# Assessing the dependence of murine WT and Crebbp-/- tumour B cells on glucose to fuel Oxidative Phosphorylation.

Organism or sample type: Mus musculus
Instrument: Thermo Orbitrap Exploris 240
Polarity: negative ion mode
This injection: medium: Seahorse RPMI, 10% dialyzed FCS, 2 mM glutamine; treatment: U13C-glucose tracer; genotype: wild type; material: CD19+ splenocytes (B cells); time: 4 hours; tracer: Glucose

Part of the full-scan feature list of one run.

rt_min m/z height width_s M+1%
6.68 152.884 6.5e4 4 -
6.68 174.077 4.4e4 36 -
6.68 132.030 4.3e4 26 -
6.68 396.865 4.2e4 4 -
6.68 239.004 3.9e4 5 -
6.68 197.093 3.6e4 16 -
6.68 155.035 3.4e4 15 -
6.69 134.895 5.8e5 8 -
6.69 304.016 5.8e5 7 -
6.69 306.013 4.8e5 7 5
6.69 311.912 4.6e5 6 -
6.69 457.145 4.4e5 9 16
6.69 336.898 3.4e5 6 24
6.69 515.104 3.0e5 9 16
6.69 157.037 2.7e5 5 -
6.69 135.030 2.5e5 12 -
6.69 361.974 2.4e5 7 -
6.69 136.892 1.7e5 9 -
6.69 174.947 1.4e5 5 -
6.69 390.886 1.4e5 5 -
6.69 575.059 1.2e5 7 -
6.69 188.093 1.2e5 7 -
6.69 421.930 1.0e5 6 -
6.69 335.902 9.0e4 7 -
6.69 167.021 8.0e4 7 -
6.69 365.968 8.0e4 7 -
6.69 726.192 7.7e4 7 -
6.69 419.933 6.7e4 7 -
6.69 392.883 5.6e4 5 -
6.69 423.927 5.6e4 7 -
6.69 633.018 5.1e4 7 -
6.69 321.987 4.8e4 5 -
6.69 150.887 4.7e4 5 -
6.69 319.990 4.7e4 7 -
6.69 786.147 4.4e4 7 -
6.69 357.954 4.2e4 4 -
6.69 170.046 4.1e4 170 -
6.69 246.049 3.7e4 4 -
6.69 129.039 3.4e4 10 -
6.71 209.934 6.4e5 8 17
